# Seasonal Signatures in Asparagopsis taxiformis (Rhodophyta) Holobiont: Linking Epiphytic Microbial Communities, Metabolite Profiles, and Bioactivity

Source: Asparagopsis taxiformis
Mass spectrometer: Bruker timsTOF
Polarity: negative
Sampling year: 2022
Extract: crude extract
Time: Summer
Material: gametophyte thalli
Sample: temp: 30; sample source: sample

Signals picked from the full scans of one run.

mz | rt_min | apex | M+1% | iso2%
610.4601 | 6.35 | 2.1e3 | - | -
166.9577 | 6.35 | 1.3e3 | - | -
144.9650 | 6.40 | 1.5e3 | - | -
259.1920 | 6.43 | 3.4e3 | - | -
455.0828 | 6.45 | 3.6e3 | - | -
162.9603 | 6.45 | 2.0e3 | - | -
587.3079 | 6.45 | 2.0e3 | - | -
423.0569 | 6.45 | 1.5e3 | - | -
457.0811 | 6.47 | 3.5e3 | - | -
204.9136 | 6.47 | 2.4e3 | - | -
184.8641 | 6.47 | 1.3e3 | - | -
241.2176 | 6.49 | 2.1e3 | - | -
602.6704 | 6.50 | 2.4e3 | - | -
760.5087 | 6.52 | 3.6e3 | - | -
522.7455 | 6.52 | 3.3e3 | - | -
520.7470 | 6.52 | 3.0e3 | - | -
766.5014 | 6.52 | 2.8e3 | - | -
218.9301 | 6.52 | 2.7e3 | - | -
220.9282 | 6.52 | 2.5e3 | - | -
604.6693 | 6.52 | 1.7e3 | - | -
228.8135 | 6.54 | 3.4e3 | - | -
360.9129 | 6.54 | 1.7e3 | - | -
230.8113 | 6.56 | 3.5e3 | - | -
120.9095 | 6.56 | 2.0e3 | - | -
118.9114 | 6.56 | 1.7e3 | - | -
271.2285 | 6.58 | 2.1e3 | - | -
142.9173 | 6.58 | 2.0e3 | - | -
286.7402 | 6.58 | 1.8e3 | - | -
629.1609 | 6.60 | 2.8e3 | - | -
362.9107 | 6.60 | 2.2e3 | - | -
524.7419 | 6.60 | 2.0e3 | - | -
706.4052 | 6.62 | 2.9e3 | - | -
467.0901 | 6.64 | 2.3e3 | - | -
465.0927 | 6.64 | 1.7e3 | - | -
513.0776 | 6.67 | 2.0e3 | - | -
584.5212 | 6.69 | 3.6e3 | - | -
588.5171 | 6.69 | 3.4e3 | - | -
344.7594 | 6.71 | 2.9e3 | - | -
346.7574 | 6.71 | 2.4e3 | - | -
214.8351 | 6.71 | 2.0e3 | - | -
218.8309 | 6.71 | 1.9e3 | - | -
442.6778 | 6.71 | 1.8e3 | - | -
842.4142 | 6.73 | 1.3e3 | - | -
440.8610 | 6.76 | 1.6e3 | - | -
244.9062 | 6.78 | 1.4e3 | - | -
512.6840 | 6.80 | 2.2e3 | - | -
349.1028 | 6.81 | 2.3e3 | - | -
138.8754 | 6.81 | 1.4e3 | - | -
258.8439 | 6.83 | 1.5e3 | - | -
541.2695 | 6.85 | 2.9e3 | - | -
639.1798 | 6.85 | 1.9e3 | - | -
469.2580 | 6.85 | 1.8e3 | - | -
184.8637 | 6.85 | 1.7e3 | - | -
144.9649 | 6.86 | 1.4e3 | - | -
408.2435 | 6.88 | 3.2e3 | - | -
326.1885 | 6.88 | 2.2e3 | - | -
270.1415 | 6.90 | 2.7e3 | - | -
449.2696 | 6.92 | 2.6e3 | - | -
373.2032 | 6.94 | 3.1e3 | - | -
647.3256 | 6.94 | 2.6e3 | - | -
206.8759 | 6.96 | 1.8e3 | - | -
426.6661 | 6.98 | 3.4e3 | - | -
329.2704 | 7.02 | 2.3e3 | - | -
424.2473 | 7.02 | 2.0e3 | - | -
280.8284 | 7.02 | 1.7e3 | - | -
250.8262 | 7.04 | 2.3e3 | - | -
515.7841 | 7.04 | 2.0e3 | - | -
659.2711 | 7.07 | 3.0e3 | - | -
705.2136 | 7.07 | 2.9e3 | - | -
613.2443 | 7.07 | 1.8e3 | - | -
526.3162 | 7.09 | 3.2e3 | - | -
657.1969 | 7.09 | 2.1e3 | - | -
659.1935 | 7.09 | 2.0e3 | - | -
294.7764 | 7.11 | 2.9e3 | - | -
423.6608 | 7.11 | 2.7e3 | - | -
421.6628 | 7.11 | 1.4e3 | - | -
358.7394 | 7.11 | 1.2e3 | - | -
527.2375 | 7.18 | 3.1e3 | - | -
739.2238 | 7.21 | 1.4e3 | - | -
319.2321 | 7.23 | 1.8e3 | - | -
438.2629 | 7.23 | 1.5e3 | - | -
385.2600 | 7.25 | 3.5e3 | - | -
284.1567 | 7.25 | 2.6e3 | - | -
184.8638 | 7.27 | 2.1e3 | - | -
538.1851 | 7.28 | 2.4e3 | - | -
312.9152 | 7.28 | 1.6e3 | - | -
204.9135 | 7.28 | 1.6e3 | - | -
400.8688 | 7.30 | 1.6e3 | - | -
509.2900 | 7.30 | 1.4e3 | - | -
569.3094 | 7.32 | 2.4e3 | - | -
593.1756 | 7.34 | 1.7e3 | - | -
647.1491 | 7.35 | 1.8e3 | - | -
707.1706 | 7.35 | 1.6e3 | - | -
208.9090 | 7.35 | 1.3e3 | - | -
615.2587 | 7.38 | 3.2e3 | - | -
805.0719 | 7.38 | 2.4e3 | - | -
613.2607 | 7.40 | 3.6e3 | - | -
529.7988 | 7.40 | 2.2e3 | - | -
216.8336 | 7.40 | 1.3e3 | - | -
509.2974 | 7.44 | 3.4e3 | - | -
653.3031 | 7.44 | 3.0e3 | - | -
227.2020 | 7.46 | 3.2e3 | - | -
764.9222 | 7.49 | 3.5e3 | - | -
144.9651 | 7.49 | 1.5e3 | - | -
737.3319 | 7.51 | 2.4e3 | - | -
633.1256 | 7.51 | 2.4e3 | - | -
757.3618 | 7.51 | 2.4e3 | - | -
671.1630 | 7.51 | 1.8e3 | - | -
661.2476 | 7.54 | 3.1e3 | - | -
791.0486 | 7.54 | 2.3e3 | - | -
282.8264 | 7.56 | 3.1e3 | - | -
278.8307 | 7.58 | 3.2e3 | - | -
437.2682 | 7.58 | 3.1e3 | - | -
440.6627 | 7.58 | 2.4e3 | - | -
647.2299 | 7.60 | 3.3e3 | - | -
188.9057 | 7.60 | 1.2e3 | - | -
267.2341 | 7.64 | 1.3e3 | - | -
297.2439 | 7.66 | 3.0e3 | - | -
679.3926 | 7.66 | 2.5e3 | - | -
593.2129 | 7.66 | 2.1e3 | - | -
393.2655 | 7.69 | 3.7e3 | - | -
435.2892 | 7.69 | 2.0e3 | - | -
138.9406 | 7.69 | 1.6e3 | - | -
794.9996 | 7.71 | 2.5e3 | - | -
480.3102 | 7.73 | 2.4e3 | - | -
543.8147 | 7.73 | 2.0e3 | - | -
796.9972 | 7.73 | 2.0e3 | - | -
636.2179 | 7.75 | 3.1e3 | - | -
770.8696 | 7.75 | 2.7e3 | - | -
251.2025 | 7.75 | 1.7e3 | - | -
477.3080 | 7.77 | 2.0e3 | - | -
466.2947 | 7.77 | 1.9e3 | - | -
138.8754 | 7.77 | 1.3e3 | - | -
611.1420 | 7.79 | 3.1e3 | - | -
299.2023 | 7.79 | 2.5e3 | - | -
613.1401 | 7.79 | 1.4e3 | - | -
738.2853 | 7.81 | 3.1e3 | - | -
471.7570 | 7.81 | 2.9e3 | - | -
263.1658 | 7.82 | 3.3e3 | - | -
857.1040 | 7.82 | 2.0e3 | - | -
917.1250 | 7.82 | 1.6e3 | - | -
204.9133 | 7.82 | 1.3e3 | - | -
413.2916 | 7.84 | 1.8e3 | - | -
465.2745 | 7.86 | 3.7e3 | - | -
429.2978 | 7.86 | 3.7e3 | - | -
509.2243 | 7.86 | 3.6e3 | - | -
511.2220 | 7.86 | 3.6e3 | - | -
463.2851 | 7.86 | 2.0e3 | - | -
140.9783 | 7.86 | 1.6e3 | - | -
733.2682 | 7.86 | 1.2e3 | - | -
609.0140 | 7.89 | 1.6e3 | - | -
294.9043 | 7.91 | 1.9e3 | - | -
540.3678 | 7.93 | 3.4e3 | - | -
711.2027 | 7.93 | 2.6e3 | - | -
651.1812 | 7.93 | 1.9e3 | - | -
334.8969 | 7.93 | 1.5e3 | - | -
619.2553 | 8.01 | 2.4e3 | - | -
557.8303 | 8.04 | 2.5e3 | - | -
861.0550 | 8.04 | 2.1e3 | - | -
188.9057 | 8.04 | 1.4e3 | - | -
429.2480 | 8.06 | 1.7e3 | - | -
367.1631 | 8.06 | 1.3e3 | - | -
553.2976 | 8.10 | 2.5e3 | - | -
575.2799 | 8.10 | 1.4e3 | - | -
413.3016 | 8.13 | 3.7e3 | - | -
549.2817 | 8.13 | 3.6e3 | - | -
485.7724 | 8.13 | 3.4e3 | - | -
481.2877 | 8.13 | 3.4e3 | - | -
595.3081 | 8.13 | 2.9e3 | - | -
559.3101 | 8.13 | 2.9e3 | - | -
532.3858 | 8.15 | 2.9e3 | - | -
859.1202 | 8.20 | 1.6e3 | - | -
701.1973 | 8.20 | 1.4e3 | - | -
778.9374 | 8.21 | 1.7e3 | - | -
480.3099 | 8.25 | 3.1e3 | - | -
563.3443 | 8.28 | 2.9e3 | - | -
732.8968 | 8.28 | 1.6e3 | - | -
140.9384 | 8.30 | 1.5e3 | - | -
571.8462 | 8.34 | 2.7e3 | - | -
206.9505 | 8.34 | 1.9e3 | - | -
443.1419 | 8.36 | 2.3e3 | - | -
228.9323 | 8.38 | 2.2e3 | - | -
230.8114 | 8.38 | 1.6e3 | - | -
485.0743 | 8.41 | 2.2e3 | - | -
182.8250 | 8.41 | 1.4e3 | - | -
863.0680 | 8.41 | 1.4e3 | - | -
499.7879 | 8.43 | 2.9e3 | - | -
539.3374 | 8.45 | 1.6e3 | - | -
429.6909 | 8.47 | 3.5e3 | - | -
782.8878 | 8.47 | 3.4e3 | - | -
784.8848 | 8.47 | 2.4e3 | - | -
796.9476 | 8.47 | 1.6e3 | - | -
760.9715 | 8.47 | 1.5e3 | - | -
549.2956 | 8.47 | 1.4e3 | - | -
343.2680 | 8.53 | 2.6e3 | - | -
844.8478 | 8.53 | 1.2e3 | - | -
283.2638 | 8.53 | 1.2e3 | - | -
741.2308 | 8.55 | 3.6e3 | - | -
725.2174 | 8.55 | 3.6e3 | - | -
624.9662 | 8.55 | 2.5e3 | - | -
